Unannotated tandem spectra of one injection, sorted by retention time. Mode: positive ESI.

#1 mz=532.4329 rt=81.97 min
310.1821 4
332.2826 4
403.1979 5
430.3683 7
431.4077 5
433.3173 30
447.1601 4
469.2951 4
471.3939 4
472.3658 20
473.4162 11
474.2826 10
475.1614 7
487.3549 6
497.3889 5
514.4267 65
515.3735 100
516.4223 5

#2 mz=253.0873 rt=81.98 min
95.0851 3
100.1119 7
108.9262 67
109.1008 4
116.9676 10
123.0799 3
126.9366 15
132.9624 23
149.1323 3
150.9731 5
168.9833 100
179.0672 4
195.0351 7
195.0996 4
211.0299 20
211.1522 3
217.1575 3
235.1662 4

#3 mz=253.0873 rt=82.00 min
111.1041 2
112.9547 2
123.0297 4
136.9866 2
151.0939 2
168.9461 7
175.1056 3
179.1231 5
181.1574 2
189.1417 2
193.0449 14
195.0326 24
197.0997 4
207.1922 7
210.9820 100
217.2083 12
235.1420 53
236.1873 4

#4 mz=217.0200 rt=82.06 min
129.1240 6
133.1230 6
135.1498 4
147.1143 14
149.0780 4
155.0287 52
157.1073 82
158.0115 30
159.0664 13
161.0358 4
172.9656 74
175.1604 22
175.9668 61
185.1373 14
189.1641 26
197.9368 7
199.0481 100
200.0512 10

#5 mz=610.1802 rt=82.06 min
100.1117 4
149.0441 15
167.0546 4
221.0831 28
225.0415 2
239.0936 13
266.9971 4
281.0497 13
283.2617 9
285.0082 28
299.0602 21
311.2929 2
344.9745 4
355.0681 100
400.9830 12
415.0347 8
418.9927 7
489.0526 2

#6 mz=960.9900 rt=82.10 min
460.4942 5
583.2808 6
700.7870 6
746.7422 6
756.6758 6
767.3806 11
801.3328 6
828.9077 6
872.9143 10
886.5693 6
891.7446 5
900.8904 16
901.6100 11
902.9489 35
925.0912 6
925.9518 47
943.0210 42
943.9833 100

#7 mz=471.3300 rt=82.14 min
237.1893 11
255.2046 12
270.3177 25
271.2607 35
281.2467 11
283.1827 12
323.2729 12
325.2283 21
330.2704 15
331.2440 15
339.3058 17
341.1988 16
383.3238 18
397.3021 18
411.3058 28
413.1900 26
453.3576 100
454.3169 41

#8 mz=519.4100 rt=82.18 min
255.1404 7
313.2987 7
327.2480 7
371.2935 7
387.2199 8
403.3744 5
420.5090 8
431.3703 7
445.3912 11
459.3676 29
461.3206 18
473.4638 10
474.3663 11
483.2988 9
500.7806 20
501.5202 100
502.3670 16
503.1887 7

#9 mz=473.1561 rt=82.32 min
100.1118 5
103.0750 14
116.9674 20
123.0413 6
137.0572 3
167.1535 3
195.0350 100
209.0763 5
237.0818 41
255.1185 5
267.1190 7
296.9407 4
305.0995 2
313.1634 2
325.1580 5
341.1515 3
361.1560 9
417.2178 15

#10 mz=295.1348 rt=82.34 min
109.1419 3
123.1186 5
137.0886 4
139.1189 4
149.1172 8
179.1519 7
181.1624 3
207.2223 5
221.1849 8
235.1737 14
237.0444 100
239.1645 4
249.1691 6
253.1737 7
259.2073 11
267.2943 3
277.2250 78
278.2375 3

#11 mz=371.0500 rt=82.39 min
128.9588 21
146.9893 16
194.9768 23
241.1583 19
252.9623 5
259.1394 71
268.2040 9
269.0176 6
283.1779 4
294.9610 8
297.2401 5
311.1730 14
313.0889 5
328.9501 100
352.3497 10
353.1774 40
354.2644 6
355.0576 33

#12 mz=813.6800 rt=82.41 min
184.0087 100
184.8506 5
507.3910 3
606.7415 3
618.9062 4
628.5873 29
673.4603 6
726.6536 4
728.5424 4
739.5062 3
753.3915 6
754.2703 7
755.0443 4
755.8242 5
756.8962 4
778.7111 3
795.7269 47
796.7577 6

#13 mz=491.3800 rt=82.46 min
123.1113 4
319.2173 5
329.1714 6
389.3881 5
391.3263 6
392.3813 8
403.3312 16
417.2437 9
431.2432 31
433.3640 17
435.3822 4
445.3437 6
446.2918 5
450.0201 4
455.4086 10
473.3707 100
474.2664 14
482.7062 12

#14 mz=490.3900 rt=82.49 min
123.0594 7
308.3057 6
347.3782 6
391.2765 71
403.4568 7
405.3626 9
427.3172 10
430.4323 17
431.2858 11
432.3682 17
434.3984 6
445.4054 45
448.2991 10
454.3190 8
455.3534 23
472.3548 100
473.4073 67
481.6941 16

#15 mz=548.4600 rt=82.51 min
305.2189 17
408.9283 8
418.3153 16
448.1782 8
449.3449 53
460.5056 12
475.4481 11
485.3355 8
487.3910 9
488.3176 27
489.4946 27
490.3052 20
491.1731 15
512.3072 14
513.3995 16
529.6949 19
530.4804 100
531.3547 70

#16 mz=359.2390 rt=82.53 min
197.1549 7
211.1425 19
246.9974 12
271.2631 40
273.1739 6
285.1908 19
296.2166 7
298.1659 7
299.1133 37
301.0618 24
313.2094 8
314.1727 9
317.1653 18
323.3265 14
331.2995 11
341.2259 100
342.2247 62
359.2428 79

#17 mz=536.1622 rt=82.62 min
100.1117 7
147.0647 4
149.0441 66
167.0544 14
221.0831 13
223.0621 10
225.0413 5
239.0940 4
281.0497 78
299.0603 100
326.9639 6
341.0163 10
344.9747 27
355.0688 3
359.0267 16
415.0348 38
417.8547 7
476.8684 6

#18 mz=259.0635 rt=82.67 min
109.1442 7
129.0751 9
133.1339 6
149.0971 5
157.0104 12
161.1647 6
171.2221 6
185.1149 7
187.1221 5
191.2001 5
199.0729 43
203.1496 18
213.2327 9
215.0684 9
217.1678 53
231.2474 8
241.1634 100
242.2846 19

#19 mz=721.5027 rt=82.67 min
96.0261 5
100.1118 11
123.0427 6
138.0390 4
184.0723 100
185.0766 12
283.0816 5
306.2234 4
327.1773 4
350.0085 5
351.2745 6
440.8683 4
441.6614 5
458.2197 5
629.9370 4
713.1008 5

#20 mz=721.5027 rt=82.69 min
184.0138 20
465.3069 17
489.4288 18
517.3149 19
589.4305 24
591.3297 30
595.3470 18
603.4862 17
617.3005 22
633.7036 28
647.4402 20
657.5243 20
661.4824 100
663.4382 30
676.7655 19
703.0112 36
703.6650 66
704.6766 31

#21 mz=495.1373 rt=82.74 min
100.1116 2
217.0171 4
259.0636 100
327.0766 22
383.1387 45
439.2010 39

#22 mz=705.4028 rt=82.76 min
105.0713 4
123.0411 6
154.1316 4
160.2032 4
181.0820 4
184.0725 38
221.1181 4
225.9496 4
242.0863 4
259.0635 100
378.0989 4
381.4659 4
453.2140 7
469.3277 25
579.3615 12
580.0753 4
614.3937 4
705.3959 9

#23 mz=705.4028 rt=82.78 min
184.1280 4
259.0206 54
463.5607 2
469.3327 100
531.5604 2
559.4946 3
573.5186 4
575.4758 2
579.3717 12
587.5805 3
617.6154 3
631.4087 6
644.9455 3
645.5613 7
669.8116 4
686.9317 7
687.7472 13
688.6535 3

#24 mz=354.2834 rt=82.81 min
103.0625 100
175.0638 74
335.3394 2
337.2414 30

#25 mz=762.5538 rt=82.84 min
100.1118 100
184.0724 67
185.0760 3
495.2635 8
551.3259 13
607.3880 10
663.4485 2

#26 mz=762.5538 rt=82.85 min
184.0188 15
505.3405 2
577.6112 3
607.4637 9
662.5226 3
663.5452 100
702.7339 2
744.7092 7
745.7817 2

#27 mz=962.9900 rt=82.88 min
662.6526 13
664.0266 9
752.5533 9
786.8436 20
831.7053 10
861.1200 14
877.8754 9
878.7595 15
880.9290 10
889.7651 14
893.1636 14
902.7870 24
903.7175 13
905.0444 36
926.9456 17
927.8782 22
945.0155 64
945.8766 100

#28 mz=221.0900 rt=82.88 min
90.9520 2
102.9520 4
104.9677 8
116.9676 6
118.9833 77
132.9987 4
136.9937 2
160.9259 3
161.0299 51
179.0404 17
221.0868 100

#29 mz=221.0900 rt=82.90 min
95.1107 4
109.1189 11
119.0446 5
123.1292 4
137.0555 5
143.1901 4
147.1521 5
149.1700 5
151.0961 8
161.0926 43
163.1694 29
165.1152 16
175.1345 14
177.1055 7
179.1634 12
193.2275 18
203.0827 100
203.9329 8

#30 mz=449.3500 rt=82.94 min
95.0848 10
97.1008 11
109.1008 13
123.1161 10
149.0228 16
150.0253 8
151.0272 6
151.1485 6
166.9921 5
347.2952 5
361.2992 7
366.8758 7
389.2408 6
417.2548 6
428.3944 5
431.3126 9
431.3626 8
449.3562 100

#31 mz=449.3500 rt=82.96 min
86.1031 9
99.0822 27
100.1012 13
141.0538 73
142.0563 53
143.1492 19
289.1317 42
290.1235 93
291.1299 100
308.1490 34
309.1459 41
389.2556 35
391.4505 10
413.3408 9
430.4355 9
431.3258 91
432.2879 17
433.1417 9

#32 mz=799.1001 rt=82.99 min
184.0276 12
539.4590 12
543.4122 15
605.1222 12
657.6976 16
711.6509 21
725.6737 12
738.0487 15
738.9220 14
739.6189 66
740.6078 47
741.3721 30
755.7037 22
756.5896 14
762.9485 14
763.8236 14
780.8528 63
781.8196 100

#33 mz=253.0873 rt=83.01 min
109.0938 3
123.0442 2
137.1481 2
151.1030 3
168.9709 9
175.1061 2
179.0936 5
193.0198 12
195.0036 20
197.1335 4
207.1371 6
210.1269 3
210.9585 100
211.9003 2
217.0990 11
225.1264 2
235.1199 48
236.0800 3

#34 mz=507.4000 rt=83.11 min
291.2263 3
347.2910 3
407.4535 3
419.3987 7
433.3514 4
445.5226 4
446.6727 3
447.3838 21
448.3917 11
449.3197 10
450.0793 18
461.4161 19
462.3740 100
463.3636 4
471.5145 9
488.5580 4
489.4817 68
490.4402 9

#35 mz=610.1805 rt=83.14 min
100.1117 7
149.0442 45
167.0546 9
221.0832 57
225.0419 6
239.0936 28
266.9975 13
268.9772 6
281.0499 33
283.2623 23
285.0083 100
299.0602 43
311.2920 4
344.9752 17
355.0682 96
400.9828 25
415.0349 8
418.9933 14

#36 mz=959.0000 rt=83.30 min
425.2066 9
446.3972 11
615.7538 8
728.4757 13
812.8710 13
827.0664 14
847.2285 9
873.8063 12
877.8451 8
884.6970 13
897.6565 9
898.8419 18
899.9120 8
901.0980 55
913.8600 12
924.0857 11
940.9315 100
941.9363 44

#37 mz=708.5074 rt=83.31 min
100.1118 5
184.0720 7
430.7915 5
439.2020 6
448.8037 21
452.9703 4
495.2636 71
514.8856 30
516.9027 14
532.8945 9
540.8830 14
542.8820 13
550.9086 7
551.3257 100
558.9497 9
607.3881 54
622.8041 21
663.4482 9

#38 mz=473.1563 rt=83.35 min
103.0749 16
116.9674 20
123.0410 4
137.0572 3
181.0833 4
195.0347 100
195.0986 3
209.0774 5
237.0817 40
237.1476 3
255.1201 6
267.1180 4
281.1335 4
296.9409 6
325.1579 5
341.1578 5
361.1553 10
417.2162 12

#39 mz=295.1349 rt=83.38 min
122.9976 11
137.0471 6
149.0802 8
159.1231 4
181.0147 5
207.1463 6
221.0831 6
235.1353 13
237.0749 100
238.2479 4
249.1836 8
253.0791 10
259.1223 10
263.2827 4
267.2906 7
276.2319 7
277.1974 91
278.1779 7

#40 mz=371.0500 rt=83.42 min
128.9488 26
146.9887 21
194.9918 21
241.0805 29
255.1586 6
259.1124 67
268.2058 11
283.2109 4
294.9951 7
309.2570 6
310.2281 4
311.0335 12
328.9575 100
335.2629 5
352.3977 12
353.2547 41
354.3530 12
355.1765 29

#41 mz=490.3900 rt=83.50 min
295.1520 13
391.2719 84
403.2744 8
405.3404 7
416.4494 10
427.1110 14
430.4482 35
431.3579 14
432.3701 14
433.3309 11
445.3017 65
450.0446 18
454.2205 18
455.1905 26
471.4643 10
472.4245 100
473.3291 62
481.3435 7

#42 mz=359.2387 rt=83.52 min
123.0250 14
165.1038 9
237.0716 7
247.1759 12
255.0783 12
271.0406 20
281.2069 7
285.2526 15
299.1824 38
301.2305 17
303.1567 7
313.2679 13
314.2924 12
317.1181 14
318.1047 7
323.1853 16
341.2230 100
342.2020 48

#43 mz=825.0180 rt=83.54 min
523.5426 9
537.4183 10
551.5323 69
552.5601 5
565.6157 12
579.6346 11
630.9453 90
737.6080 6
761.6252 5
763.9232 6
764.7737 11
765.6387 62
766.8969 100
767.5955 7
781.9401 4
789.3284 5
806.6569 24
807.6484 23

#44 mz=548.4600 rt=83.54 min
100.1117 100
101.1151 15
109.1018 6
126.8458 4
157.1887 5
161.8494 5
169.1576 6
195.0334 5
238.1656 5
278.2440 4
306.1389 6
351.2393 4
352.3578 4
392.7630 5
448.6931 4
452.1729 4
467.5692 4

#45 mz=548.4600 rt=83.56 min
305.2111 19
306.2363 14
417.4634 9
418.2629 13
448.3686 17
449.4648 34
460.4348 12
474.4792 8
475.5576 19
488.3120 15
489.3694 17
490.0864 9
490.9011 11
503.5363 9
512.5985 14
513.3519 9
530.3871 100
531.4459 70

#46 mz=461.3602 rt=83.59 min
100.1118 6
101.1150 3
137.0579 4
149.0225 100
179.0952 2
181.0840 5
189.7846 3
248.7919 2
255.1183 10
269.1341 4
284.0111 2
287.7133 2
289.1311 2
319.7150 3
329.1515 4
339.2812 2
387.1681 8
461.3535 15

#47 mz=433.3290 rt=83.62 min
85.0779 31
99.1230 15
127.0258 63
141.0610 63
148.9402 22
210.9069 7
274.0793 5
275.0992 100
289.0824 100
293.1455 38
307.1620 25
318.9258 9
320.8950 46
322.8825 41
345.2622 4
375.2641 7
415.4285 19
416.2760 7

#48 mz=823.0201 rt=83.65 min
100.1115 18
123.0414 8
146.9811 10
184.0719 30
350.8727 6
353.0410 23
368.8795 15
374.8531 6
452.9731 100
523.4713 7
542.8828 25
549.4836 28
551.4938 11
617.4786 6
628.9945 13
640.5942 34
706.9184 27
764.5837 12

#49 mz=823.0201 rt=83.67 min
523.5502 9
535.5066 4
549.5474 27
551.5140 17
576.5519 6
577.5050 16
629.0154 100
693.6464 4
746.7456 5
748.4725 4
762.6188 8
763.5696 16
764.8048 93
765.7725 7
787.2748 5
787.9982 5
804.7350 22
805.7700 21

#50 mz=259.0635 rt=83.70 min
123.0986 8
148.0270 9
149.0711 8
151.1001 13
155.0767 14
171.1112 12
189.2389 13
198.1212 15
199.1685 47
201.0359 17
203.2094 15
217.0676 96
218.1082 14
223.0843 10
231.1269 23
240.0374 12
241.2193 100
242.1545 82

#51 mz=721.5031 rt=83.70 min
100.1116 16
123.0415 8
160.9340 6
184.0722 100
185.0757 12
186.8226 7
227.0669 5
317.9576 6
325.0226 5
398.1289 7
449.0176 5
542.4647 6

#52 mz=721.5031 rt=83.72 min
184.0722 27
463.4015 12
483.3479 15
485.4118 14
547.3511 23
575.3123 19
578.5580 11
589.4210 13
591.4747 13
623.5958 17
633.5577 27
647.4932 11
660.9978 14
661.6392 76
663.4607 16
664.5338 12
685.5575 14
703.4890 100

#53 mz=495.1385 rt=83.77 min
156.9598 2
217.0173 4
259.0637 100
327.0766 24
383.1390 39
439.2013 35

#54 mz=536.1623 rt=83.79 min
100.1118 6
147.0650 3
149.0441 54
167.0546 12
221.0835 11
223.0622 9
225.0418 4
239.0941 6
281.0499 74
299.0604 100
326.9632 6
341.0168 10
344.9745 22
359.0272 15
415.0347 44
417.8553 5
476.8684 7
503.1074 2

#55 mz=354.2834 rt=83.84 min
103.0393 100
175.0488 71
336.3930 8
337.2117 31

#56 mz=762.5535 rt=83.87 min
100.1118 100
184.0724 75
185.0761 3
495.2644 8
551.3259 14
607.3885 10
663.4495 3

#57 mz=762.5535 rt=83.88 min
183.9843 15
577.5661 4
607.4398 11
663.4722 100
664.5573 2
702.7363 3
744.5056 10
745.6155 3

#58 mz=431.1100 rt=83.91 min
125.0941 4
209.0449 12
211.0443 6
237.0752 48
283.1645 4
307.2712 3
311.3180 4
318.9482 48
320.9350 100
321.8652 5
340.9856 4
343.0630 17
357.1452 3
371.1047 9
373.1421 5
412.3361 5
413.3039 24
414.3747 6

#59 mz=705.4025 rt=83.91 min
109.9480 4
123.0409 7
181.0826 5
184.0721 36
185.0756 6
195.0974 9
197.0715 4
259.0636 100
269.1363 5
373.0936 4
375.3926 4
453.2152 10
469.3264 17
493.2896 4
512.8971 5
579.3592 13
590.6909 4
647.8368 4

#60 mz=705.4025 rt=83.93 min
184.0668 4
259.0326 60
469.3410 100
519.4081 2
531.5421 3
559.6044 4
573.5176 3
575.4157 4
579.4632 9
587.7484 2
617.5983 3
631.4744 4
645.4762 13
647.5627 6
669.6099 3
686.8395 7
687.6292 15
688.6586 4

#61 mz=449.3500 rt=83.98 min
100.1120 48
109.1008 84
115.0814 31
121.1020 39
123.1163 80
142.0370 37
149.0226 100
150.0254 100
214.1017 32
282.0108 41
305.7321 35
320.3047 31
339.9159 37
361.3054 46
389.2382 52
414.3194 34
431.3440 94
433.8879 35

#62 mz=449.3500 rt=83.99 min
86.1234 11
99.1073 20
100.1022 13
141.0529 81
142.0831 52
143.1347 18
148.9637 7
289.1581 37
290.1342 85
291.1138 100
307.1930 10
308.2348 29
309.1678 34
389.3207 33
391.2683 12
413.3598 7
431.3713 85
432.4170 16

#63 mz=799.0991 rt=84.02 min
184.0251 17
429.1609 12
569.4729 12
605.0468 13
657.6598 12
669.4888 13
724.6973 16
725.5847 14
738.6831 26
739.6901 100
740.6981 45
741.6598 39
755.0281 13
755.7092 16
763.6989 23
780.8518 56
781.7384 98
782.7877 13

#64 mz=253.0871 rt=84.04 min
123.0800 4
137.1192 3
151.0826 3
169.0486 5
177.1913 3
179.1711 7
181.2215 3
192.9927 13
195.0514 23
197.1748 4
207.2399 10
210.1509 4
210.9962 100
217.1455 16
225.1963 4
234.2503 2
235.1735 50
236.1700 2

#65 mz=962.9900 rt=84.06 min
311.2651 20
589.4026 11
759.5214 11
763.3242 11
768.7601 25
769.5181 18
774.0648 14
774.7043 10
832.6766 12
873.9530 14
878.3922 11
886.7976 11
902.8248 26
904.9069 53
926.8984 27
927.8989 18
944.8961 61
945.9463 100

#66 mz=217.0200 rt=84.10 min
107.1471 6
109.1094 4
111.0941 6
115.1156 15
137.1255 5
144.9380 5
147.1888 7
155.1469 37
157.1302 100
158.1435 38
159.0893 7
161.1013 6
173.0905 75
175.0577 35
176.0214 50
183.2189 9
199.1346 86
200.1382 15

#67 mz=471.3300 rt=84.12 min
209.0275 22
267.1078 18
270.2536 40
271.2048 42
281.1862 19
283.1539 13
330.1966 24
331.2308 25
339.2554 17
341.2473 17
367.2603 16
383.2278 20
397.2261 15
411.2212 49
413.2842 30
435.4021 18
453.3558 100
454.3680 41

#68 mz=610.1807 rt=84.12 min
100.1118 3
149.0441 21
167.0543 4
221.0831 28
239.0934 14
266.9973 5
281.0498 16
283.2619 13
285.0082 34
299.0604 20
344.9748 5
355.0681 100
400.9826 11
415.0353 9
418.9943 7

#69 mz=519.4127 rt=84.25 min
253.2684 8
255.0675 16
313.2083 13
327.2997 11
387.2649 15
420.3888 19
431.4435 16
445.3116 28
457.4132 9
459.3715 47
460.7468 10
461.4062 24
462.4242 11
475.3422 10
483.4092 12
500.5911 16
501.4921 100
502.5478 30

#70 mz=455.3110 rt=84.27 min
208.9966 3
267.0894 5
281.1292 2
295.2047 3
315.1794 5
323.1985 4
325.1782 6
329.2336 5
367.2019 5
381.2562 6
395.2432 10
397.2553 6
399.2378 3
410.3422 2
437.2879 23
438.2813 8
446.9888 2
455.3054 100

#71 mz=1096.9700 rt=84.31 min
701.4054 4
892.7332 4
902.9236 100
903.8451 4
941.0707 3
1008.9071 4
1012.0975 5
1014.9708 4
1035.0815 7
1036.0062 3
1037.1654 15
1050.9550 4
1061.2954 7
1062.7643 4
1065.3746 3
1078.1410 12
1079.0582 95
1080.1178 20

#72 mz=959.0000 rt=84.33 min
289.2509 20
309.1251 18
627.4451 17
670.8004 16
730.7194 18
828.7084 16
839.5525 20
842.8917 25
871.6896 19
873.7885 27
899.1650 67
900.0139 43
901.0527 79
923.0352 16
924.0988 16
929.4395 30
940.9658 100
942.0027 41

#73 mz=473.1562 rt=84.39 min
100.1124 3
103.0752 16
116.9677 20
123.0416 8
195.0350 100
195.0974 5
197.0790 5
209.0761 4
237.0819 37
255.1186 5
267.1192 8
281.1376 3
296.9402 10
313.1601 4
325.1599 5
341.1515 4
361.1561 9
417.2170 15

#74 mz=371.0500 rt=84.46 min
128.9631 28
147.0435 26
194.9674 21
241.1272 27
255.1230 11
259.1056 81
268.2474 11
283.1722 6
294.9818 14
311.0662 16
313.1341 8
325.3055 6
328.9469 100
335.1671 6
352.3615 13
353.1681 42
354.2164 5
355.0637 40

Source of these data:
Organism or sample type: Mus musculus
MS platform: LTQ Orbitrap Velos
Time: 1 days
Material: lung
Treatment: mock infection (PBS)
Method: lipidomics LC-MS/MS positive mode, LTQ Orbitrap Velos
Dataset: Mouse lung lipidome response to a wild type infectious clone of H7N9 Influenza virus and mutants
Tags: omics, lipidomics, H7N9
